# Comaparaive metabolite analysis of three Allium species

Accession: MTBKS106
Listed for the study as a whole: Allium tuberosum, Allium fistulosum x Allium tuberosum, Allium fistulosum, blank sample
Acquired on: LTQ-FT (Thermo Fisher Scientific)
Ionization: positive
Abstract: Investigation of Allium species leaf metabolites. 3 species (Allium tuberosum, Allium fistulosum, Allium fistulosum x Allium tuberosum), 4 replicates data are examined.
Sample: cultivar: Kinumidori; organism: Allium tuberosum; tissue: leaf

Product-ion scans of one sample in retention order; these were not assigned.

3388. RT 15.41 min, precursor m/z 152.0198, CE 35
{"mz_values": [57.0707,88.0833,108.0420,111.0360,131.0239,135.0335,136.0650,139.9260], "intensity_values": [6,13,8,8,100,7,12,35]}

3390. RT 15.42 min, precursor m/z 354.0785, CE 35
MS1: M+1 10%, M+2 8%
{"mz_values": [177.0654,207.9526,225.0888,279.0700], "intensity_values": [7,12,100,10]}

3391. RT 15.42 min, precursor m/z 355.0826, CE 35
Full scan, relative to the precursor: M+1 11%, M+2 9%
{"mz_values": [177.0597,207.9684,209.0808,225.0427,226.0378,279.0609,280.0756], "intensity_values": [8,12,6,100,47,7,8]}

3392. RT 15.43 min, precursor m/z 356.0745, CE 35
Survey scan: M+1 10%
{"mz_values": [177.0280,179.1667,208.9563,210.0203,225.0748,226.0821,227.0429,280.0142,280.9872], "intensity_values": [6,4,5,12,32,47,100,6,10]}

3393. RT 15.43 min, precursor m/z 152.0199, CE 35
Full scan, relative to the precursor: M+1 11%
{"mz_values": [88.0851,90.1221,106.1264,108.1444,111.1131,114.1042,123.1445,124.1556,132.1045,133.0853,134.1631,135.0587,136.1146,137.0600,143.0390,144.0457], "intensity_values": [89,6,15,17,49,7,8,46,11,17,79,25,100,8,81,5]}

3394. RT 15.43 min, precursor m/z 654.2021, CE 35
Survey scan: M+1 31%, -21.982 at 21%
{"mz_values": [248.2771,268.0103,310.9295,313.7862,334.8866,336.0532,354.0474,368.0782,376.3456,381.3227,402.0645,404.2936,442.3711,478.2737,487.2314,490.2908,491.4306,517.4482,520.3723,520.9881,537.0988,564.3442,570.6738,587.8078,590.3651,595.1802,604.7328,605.4773,607.2947,608.3090,609.0642,618.8747,621.3145,622.3687,636.0155,639.3287], "intensity_values": [5,5,13,5,6,11,35,8,11,12,10,11,32,5,7,14,5,10,6,5,9,5,12,11,6,16,12,7,58,100,11,22,11,15,46,10]}

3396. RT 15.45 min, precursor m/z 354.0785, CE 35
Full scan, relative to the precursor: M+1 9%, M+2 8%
{"mz_values": [177.1242,208.0372,225.0073,279.0469], "intensity_values": [7,12,100,10]}

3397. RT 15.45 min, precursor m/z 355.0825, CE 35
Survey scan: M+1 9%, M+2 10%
{"mz_values": [177.0501,178.0964,207.9386,208.9173,225.0268,226.0742,279.0009,280.0089], "intensity_values": [8,4,13,10,100,76,7,9]}

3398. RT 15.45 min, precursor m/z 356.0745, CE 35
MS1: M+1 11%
{"mz_values": [177.0829,179.1740,208.9575,209.9660,224.9987,226.0001,226.9527,280.0826,281.1365], "intensity_values": [5,4,4,12,30,42,100,4,10]}

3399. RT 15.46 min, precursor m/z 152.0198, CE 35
{"mz_values": [106.1057,108.1381,110.0140,111.1074,124.1558,133.9299,135.0630,136.1449,140.0683], "intensity_values": [4,8,7,18,23,23,6,29,100]}

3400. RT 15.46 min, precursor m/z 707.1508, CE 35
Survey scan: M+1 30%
{"mz_values": [354.1195,406.9340,641.0173,670.8736,682.9830,689.2952], "intensity_values": [100,4,4,5,12,5]}

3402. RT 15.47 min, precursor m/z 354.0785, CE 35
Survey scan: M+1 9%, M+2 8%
{"mz_values": [177.1583,208.0416,225.0093,279.0352], "intensity_values": [7,11,100,10]}
